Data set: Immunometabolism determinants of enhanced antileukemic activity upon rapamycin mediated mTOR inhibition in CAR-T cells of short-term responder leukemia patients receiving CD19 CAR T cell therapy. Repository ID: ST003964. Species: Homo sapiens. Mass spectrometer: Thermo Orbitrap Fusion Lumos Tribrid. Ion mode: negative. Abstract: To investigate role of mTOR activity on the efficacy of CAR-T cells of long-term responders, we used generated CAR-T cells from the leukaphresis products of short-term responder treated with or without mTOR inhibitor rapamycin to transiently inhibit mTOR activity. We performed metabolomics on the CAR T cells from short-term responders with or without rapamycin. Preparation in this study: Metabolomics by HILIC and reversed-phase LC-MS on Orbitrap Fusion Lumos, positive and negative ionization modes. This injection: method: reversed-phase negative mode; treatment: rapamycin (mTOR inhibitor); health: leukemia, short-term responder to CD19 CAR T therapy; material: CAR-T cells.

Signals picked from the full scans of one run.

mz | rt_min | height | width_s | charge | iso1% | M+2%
163.8975 | 1.53 | 1.7e5 | 4 | - | - | -
137.8991 | 1.53 | 1.2e5 | 22 | - | - | -
275.0885 | 1.53 | 7.7e4 | 5 | - | - | -
159.8602 | 1.54 | 4.3e5 | 13 | - | - | -
164.9571 | 1.54 | 3.7e5 | 17 | - | - | -
253.9913 | 1.54 | 1.0e5 | 6 | - | - | -
136.8917 | 1.55 | 3.5e5 | 8 | - | - | -
288.9576 | 1.55 | 2.4e5 | 5 | - | - | -
135.8948 | 1.55 | 1.2e5 | 10 | - | - | -
251.9934 | 1.55 | 1.0e5 | 6 | - | - | -
369.0055 | 1.55 | 9.5e4 | 11 | - | - | -
346.9718 | 1.55 | 8.1e4 | 5 | - | - | -
248.9868 | 1.56 | 5.1e5 | 5 | - | - | -
310.9872 | 1.56 | 3.3e5 | 6 | - | - | -
250.9838 | 1.56 | 3.2e5 | 5 | - | - | -
330.9461 | 1.56 | 1.6e5 | 6 | - | - | -
268.0312 | 1.56 | 1.5e5 | 6 | - | - | -
458.0986 | 1.56 | 1.1e5 | 5 | - | - | -
344.9748 | 1.56 | 1.1e5 | 5 | - | - | -
312.9841 | 1.56 | 9.5e4 | 5 | - | - | -
123.9464 | 1.57 | 6.8e5 | 5 | - | - | -
141.9126 | 1.57 | 6.8e5 | 4 | - | - | -
400.1395 | 1.57 | 6.7e5 | 4 | 1 | 12 | -
338.1395 | 1.57 | 6.0e5 | 4 | 1 | 11 | 29
351.1763 | 1.57 | 6.0e5 | 4 | 1 | 11 | 38
427.2919 | 1.57 | 6.0e5 | 3 | 1 | 19 | -
207.0444 | 1.57 | 5.9e5 | 4 | - | - | -
259.0155 | 1.57 | 4.4e5 | 5 | - | - | -
114.9342 | 1.57 | 4.3e5 | 33 | - | - | -
225.0546 | 1.57 | 4.2e5 | 4 | - | - | -
420.0987 | 1.57 | 3.7e5 | 4 | 1 | 22 | -
260.0233 | 1.57 | 3.4e5 | 5 | - | - | -
341.1475 | 1.57 | 3.3e5 | 4 | 1 | 11 | 67
304.1784 | 1.57 | 3.2e5 | 4 | 1 | 10 | -
103.9203 | 1.57 | 3.1e5 | 4 | - | - | -
215.0256 | 1.57 | 3.0e5 | 4 | - | - | -
321.0160 | 1.57 | 2.8e5 | 8 | - | - | -
118.9269 | 1.57 | 2.7e5 | 17 | - | - | -
416.1558 | 1.57 | 2.6e5 | 4 | 1 | 26 | -
146.0459 | 1.57 | 2.6e5 | 5 | - | - | -
122.8942 | 1.57 | 2.2e5 | 8 | - | - | -
143.9097 | 1.57 | 2.0e5 | 5 | - | - | -
249.9946 | 1.57 | 1.9e5 | 5 | - | - | -
123.9020 | 1.57 | 1.7e5 | 4 | - | - | -
284.0260 | 1.57 | 1.6e5 | 6 | - | - | -
302.1627 | 1.57 | 1.5e5 | 4 | - | - | -
224.0470 | 1.57 | 1.4e5 | 4 | - | - | -
384.1448 | 1.57 | 1.3e5 | 4 | - | - | -
346.1728 | 1.57 | 1.3e5 | 4 | - | - | -
211.0388 | 1.57 | 1.2e5 | 4 | - | - | -
372.9871 | 1.57 | 1.2e5 | 6 | - | - | -
406.1270 | 1.57 | 1.2e5 | 5 | - | - | -
590.2251 | 1.57 | 1.1e5 | 4 | - | - | -
357.1838 | 1.57 | 1.1e5 | 4 | - | - | -
275.0103 | 1.57 | 1.0e5 | 6 | - | - | -
105.9359 | 1.57 | 1.0e5 | 4 | - | - | -
408.9628 | 1.57 | 1.0e5 | 6 | - | - | -
311.0555 | 1.57 | 1.0e5 | 5 | - | - | -
294.1495 | 1.57 | 1.0e5 | 4 | - | - | -
106.9437 | 1.57 | 9.6e4 | 7 | - | - | -
217.0227 | 1.57 | 9.5e4 | 4 | - | - | -
389.0033 | 1.57 | 8.9e4 | 8 | - | - | -
276.0646 | 1.57 | 8.8e4 | 5 | - | - | -
703.3095 | 1.57 | 8.4e4 | 4 | - | - | -
118.9328 | 1.57 | 8.3e4 | 34 | - | - | -
277.0637 | 1.57 | 7.9e4 | 5 | - | - | -
243.0211 | 1.57 | 7.8e4 | 4 | - | - | -
322.0233 | 1.57 | 7.5e4 | 6 | - | - | -
392.1784 | 1.57 | 7.5e4 | 4 | - | - | -
347.1617 | 1.57 | 7.4e4 | 4 | - | - | -
192.1094 | 1.57 | 7.4e4 | 5 | - | - | -
124.8912 | 1.57 | 7.3e4 | 7 | - | - | -
558.0641 | 1.58 | 4.9e5 | 7 | 1 | 19 | -
124.1219 | 1.58 | 3.2e5 | 5 | - | - | -
463.2688 | 1.58 | 1.9e5 | 3 | - | - | -
468.1270 | 1.58 | 1.5e5 | 5 | - | - | -
552.4210 | 1.58 | 1.4e5 | 3 | - | - | -
462.1614 | 1.58 | 1.4e5 | 5 | - | - | -
261.0125 | 1.58 | 1.3e5 | 6 | - | - | -
250.0652 | 1.58 | 1.2e5 | 5 | - | - | -
419.1640 | 1.58 | 1.0e5 | 4 | - | - | -
262.0213 | 1.58 | 9.6e4 | 6 | - | - | -
214.0180 | 1.58 | 9.4e4 | 5 | - | - | -
403.1478 | 1.58 | 9.1e4 | 5 | - | - | -
274.0479 | 1.58 | 8.3e4 | 7 | - | - | -
183.8866 | 1.58 | 7.6e4 | 8 | - | - | -
276.0180 | 1.58 | 7.4e4 | 5 | - | - | -
315.0501 | 1.59 | 2.7e5 | 6 | 1 | 9 | -
511.1009 | 1.59 | 1.3e5 | 6 | 1 | 19 | -
216.8538 | 1.61 | 2.0e5 | 31 | - | - | -
431.9775 | 1.61 | 1.5e5 | 8 | - | - | -
340.9749 | 1.61 | 1.4e5 | 7 | - | - | -
501.0710 | 1.61 | 1.2e5 | 6 | - | - | -
337.0320 | 1.61 | 8.6e4 | 7 | - | - | -
115.9208 | 1.62 | 6.6e5 | 21 | - | - | -
144.9235 | 1.62 | 5.4e5 | 21 | - | - | -
100.9337 | 1.62 | 5.0e5 | 21 | - | - | -
132.9235 | 1.62 | 3.1e5 | 21 | - | - | -
166.0180 | 1.62 | 1.5e5 | 4 | - | - | -
190.8886 | 1.62 | 8.6e4 | 29 | - | - | -
160.8928 | 1.62 | 7.6e4 | 29 | - | - | -
560.0720 | 1.62 | 7.3e4 | 4 | - | - | -
524.0964 | 1.63 | 3.6e5 | 3 | 1 | 31 | -
173.9262 | 1.63 | 2.2e5 | 15 | - | - | -
129.9364 | 1.63 | 1.8e5 | 15 | - | - | -
132.8679 | 1.63 | 1.1e5 | 17 | - | - | -
532.9213 | 1.63 | 1.1e5 | 5 | - | - | -
592.0843 | 1.63 | 1.0e5 | 3 | - | - | -
421.0058 | 1.63 | 9.5e4 | 5 | - | - | -
380.9872 | 1.63 | 8.2e4 | 5 | - | - | -
622.0736 | 1.63 | 7.7e4 | 3 | - | - | -
466.0147 | 1.64 | 4.6e5 | 5 | 1 | 10 | -
670.0922 | 1.64 | 3.7e5 | 4 | 1 | 24 | -
422.9538 | 1.64 | 2.2e5 | 5 | 1 | 17 | 24
119.9075 | 1.64 | 1.6e5 | 11 | - | - | -
391.0162 | 1.64 | 1.6e5 | 5 | - | - | -
101.9411 | 1.64 | 1.2e5 | 18 | - | - | -
470.9208 | 1.64 | 1.2e5 | 5 | - | - | -
692.0737 | 1.64 | 1.2e5 | 4 | - | - | -
345.0111 | 1.64 | 1.0e5 | 5 | - | - | -
275.8796 | 1.64 | 8.9e4 | 9 | - | - | -
404.0146 | 1.65 | 6.2e5 | 5 | 1 | 12 | 33
715.1009 | 1.65 | 4.0e5 | 4 | 1 | 25 | -
434.9443 | 1.65 | 3.6e5 | 5 | 1 | 44 | 32
421.9463 | 1.65 | 2.3e5 | 5 | - | - | -
485.9737 | 1.65 | 2.1e5 | 5 | 1 | 22 | -
746.0305 | 1.65 | 2.0e5 | 4 | 1 | 41 | -
453.9887 | 1.65 | 1.7e5 | 4 | - | - | -
561.9001 | 1.65 | 1.5e5 | 4 | - | - | -
482.0307 | 1.65 | 1.4e5 | 4 | - | - | -
490.9782 | 1.65 | 1.4e5 | 4 | - | - | -
436.0514 | 1.65 | 1.3e5 | 5 | - | - | -
251.8221 | 1.65 | 1.0e5 | 9 | - | - | -
134.0472 | 1.65 | 1.0e5 | 8 | - | - | -
542.9498 | 1.65 | 1.0e5 | 4 | - | - | -
516.9031 | 1.65 | 9.2e4 | 4 | - | - | -
437.9503 | 1.65 | 8.6e4 | 4 | - | - | -
368.0377 | 1.65 | 8.3e4 | 4 | - | - | -
134.8653 | 1.65 | 7.6e4 | 16 | - | - | -
540.9602 | 1.65 | 7.5e4 | 3 | - | - | -
565.9393 | 1.65 | 7.4e4 | 4 | - | - | -
241.8921 | 1.65 | 6.7e5 | 9 | - | - | -
227.8944 | 1.65 | 3.9e5 | 9 | - | - | -
512.9600 | 1.65 | 3.3e5 | 4 | 1 | 25 | -
209.8337 | 1.65 | 2.8e5 | 5 | - | - | -
163.8975 | 1.65 | 1.6e5 | 10 | - | - | -
307.8562 | 1.65 | 1.6e5 | 9 | - | - | -
342.8252 | 1.65 | 1.4e5 | 9 | - | - | -
229.8743 | 1.65 | 1.2e5 | 10 | - | - | -
420.8414 | 1.65 | 1.2e5 | 8 | - | - | -
309.8566 | 1.65 | 1.2e5 | 10 | - | - | -
496.9442 | 1.65 | 1.1e5 | 5 | 1 | 38 | -
502.9315 | 1.65 | 1.1e5 | 4 | 1 | 52 | -
309.8796 | 1.65 | 1.1e5 | 5 | - | - | -
303.9137 | 1.65 | 1.0e5 | 9 | - | - | -
480.9493 | 1.65 | 9.5e4 | 3 | - | - | -
257.9136 | 1.65 | 9.3e4 | 10 | - | - | -
545.9057 | 1.65 | 9.2e4 | 4 | - | - | -
442.9775 | 1.65 | 8.7e4 | 3 | - | - | -
265.8509 | 1.65 | 8.3e4 | 9 | - | - | -
223.9019 | 1.65 | 8.1e4 | 9 | - | - | -
161.8500 | 1.65 | 7.7e4 | 5 | - | - | -
195.8110 | 1.67 | 6.9e5 | 9 | - | - | -
352.8535 | 1.67 | 6.4e5 | 9 | 1 | 8 | -
261.8509 | 1.67 | 4.9e5 | 10 | 1 | 13 | -
199.8050 | 1.67 | 4.2e5 | 6 | - | - | -
239.9031 | 1.67 | 2.3e5 | 10 | - | - | -
285.9085 | 1.67 | 1.7e5 | 10 | - | - | -
162.8936 | 1.67 | 1.1e5 | 24 | - | - | -
358.8196 | 1.67 | 1.0e5 | 8 | - | - | -
204.9023 | 1.67 | 9.3e4 | 11 | - | - | -
199.8991 | 1.67 | 9.1e4 | 10 | - | - | -
194.9245 | 1.67 | 8.4e4 | 11 | - | - | -
329.8386 | 1.67 | 8.1e4 | 8 | - | - | -
136.8945 | 1.67 | 7.9e4 | 10 | - | - | -
350.8582 | 1.67 | 7.7e4 | 9 | - | - | -
163.8470 | 1.67 | 7.6e4 | 5 | - | - | -
203.8444 | 1.67 | 7.1e4 | 5 | - | - | -
167.0211 | 1.69 | 2.4e5 | 4 | - | - | -
633.2381 | 1.69 | 2.3e5 | 3 | 1 | 27 | -
653.1402 | 1.69 | 1.5e5 | 3 | - | - | -
521.1037 | 1.69 | 1.1e5 | 2 | - | - | -
655.2198 | 1.69 | 1.1e5 | 3 | - | - | -
686.1495 | 1.69 | 9.3e4 | 3 | 1 | 46 | -
540.0538 | 1.69 | 7.9e4 | 4 | - | - | -
338.0666 | 1.69 | 7.6e4 | 3 | - | - | -
273.9659 | 1.70 | 4.7e5 | 4 | 1 | 9 | -
385.0917 | 1.70 | 4.2e5 | 4 | - | - | -
328.0586 | 1.70 | 3.9e5 | 4 | 1 | 11 | -
384.1516 | 1.70 | 3.9e5 | 4 | 1 | 13 | -
354.1621 | 1.70 | 3.8e5 | 4 | 1 | 14 | -
386.0995 | 1.70 | 3.7e5 | 4 | 1 | 19 | 11
375.0628 | 1.70 | 3.5e5 | 4 | 1 | 19 | 32
358.9880 | 1.70 | 3.0e5 | 4 | 1 | 21 | -
130.0510 | 1.70 | 2.4e5 | 4 | - | - | -
339.0863 | 1.70 | 2.3e5 | 4 | 1 | 13 | -
322.1516 | 1.70 | 2.2e5 | 4 | - | - | -
411.0398 | 1.70 | 2.1e5 | 4 | - | - | -
344.1336 | 1.70 | 1.8e5 | 4 | - | - | -
488.9989 | 1.70 | 1.5e5 | 4 | 1 | 25 | -
